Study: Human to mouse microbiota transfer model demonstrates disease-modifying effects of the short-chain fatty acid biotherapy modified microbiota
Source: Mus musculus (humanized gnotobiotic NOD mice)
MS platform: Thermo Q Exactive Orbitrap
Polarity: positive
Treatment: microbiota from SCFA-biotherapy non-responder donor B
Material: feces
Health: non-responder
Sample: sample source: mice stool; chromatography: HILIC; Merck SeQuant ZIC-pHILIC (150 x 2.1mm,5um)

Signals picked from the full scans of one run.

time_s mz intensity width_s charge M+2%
581 263.1135 1.4e6 25 - -
581 100.0395 1.3e6 8 - -
581 251.1397 1.1e6 26 - -
581 247.1085 4.9e6 16 - -
581 266.1140 3.5e6 21 - -
581 214.1192 2.5e6 45 - -
581 397.1625 1.5e6 44 - -
581 130.0866 1.5e6 75 - -
581 192.0665 1.2e6 21 - -
581 387.2723 1.2e6 30 - -
581 181.0978 1.2e6 13 - -
582 258.1337 5.1e6 29 - -
582 177.0664 2.3e6 14 - -
582 338.1447 1.7e6 27 - -
583 238.0828 3.3e6 18 - -
583 330.2142 2.4e6 15 - -
583 286.0926 2.0e6 37 - -
583 352.1600 1.7e6 25 - -
583 418.1714 1.5e6 31 - -
583 300.1069 1.5e6 58 - -
583 235.1083 1.5e6 31 - -
583 377.1348 1.4e6 20 - -
584 586.1775 5.0e6 38 - -
584 416.1554 3.4e6 34 - -
584 266.1952 3.0e6 27 - -
584 217.0718 2.8e6 18 - -
584 164.0923 1.7e6 34 - -
584 362.1809 1.7e6 37 - -
584 318.1185 1.6e6 34 - -
584 310.1143 1.5e6 39 - -
584 361.1634 1.2e6 21 - -
585 138.0553 3.4e6 15 - -
585 143.0819 2.6e6 15 - -
585 238.0713 1.8e6 18 - -
585 344.1830 1.6e6 31 - -
585 134.0816 1.2e6 13 - -
585 212.1399 1.2e6 15 - -
586 264.1451 3.5e6 37 - -
586 250.1079 2.6e6 16 - -
586 341.1337 1.9e6 27 - -
586 354.1671 1.3e6 15 - -
587 246.0980 4.4e6 112 - -
587 587.1810 1.5e6 36 - -
588 239.1031 3.4e6 19 - -
588 222.0790 2.5e6 25 - -
588 353.1545 1.2e6 19 - -
588 137.0270 1.2e6 15 - -
588 333.1417 1.2e6 44 - -
589 245.0772 2.4e6 12 - -
589 171.1133 2.1e6 179 - -
589 535.2736 1.6e6 9 - -
589 267.0975 1.5e6 34 - -
589 421.1615 1.4e6 21 - -
589 372.1282 1.1e6 40 - -
590 413.1930 1.3e6 13 - -
590 153.0663 1.3e6 12 - -
591 168.0773 1.3e6 18 - -
591 253.1185 3.5e6 34 - -
591 346.1498 1.7e6 62 - -
591 313.1764 1.2e6 22 - -
592 253.0936 5.9e6 19 - -
592 154.0979 4.5e6 16 - -
592 336.1289 3.7e6 23 - -
592 154.0868 3.3e6 16 - -
592 237.1602 3.2e6 24 - -
592 383.1814 2.6e6 22 - -
592 161.0925 1.2e6 10 - -
593 320.1345 3.7e6 27 - -
593 414.1396 3.6e6 24 - -
593 166.0637 2.3e6 15 - -
593 164.0747 2.3e6 14 - -
593 358.1125 1.8e6 30 - -
593 166.1134 1.8e6 15 - -
593 315.1054 1.4e6 55 - -
593 166.1058 1.4e6 13 - -
593 309.1069 1.3e6 24 - -
593 231.0976 1.2e6 22 - -
594 392.1825 4.3e6 17 1 -
594 444.1866 3.1e6 15 - -
594 113.0348 2.6e6 14 - -
594 131.0494 2.4e6 13 - -
594 357.1657 1.7e6 44 - -
594 390.1762 1.4e6 19 - -
594 148.0609 1.3e6 25 - -
594 359.1819 1.2e6 20 - -
594 363.1272 1.2e6 14 - -
594 263.1023 1.2e6 12 - -
595 305.1711 5.1e6 23 - -
595 309.1811 4.0e6 23 - -
595 468.2602 3.0e6 16 - -
595 387.1766 1.8e6 14 - -
595 234.1533 1.7e6 14 - -
595 258.1691 1.2e6 19 - -
596 277.1169 3.6e6 18 - -
596 129.1050 3.4e6 13 - -
596 103.0543 2.7e6 14 - -
596 167.0378 2.4e6 30 - -
596 280.1049 2.2e6 22 - -
596 394.1706 1.5e6 41 - -
596 214.0917 1.4e6 7 - -
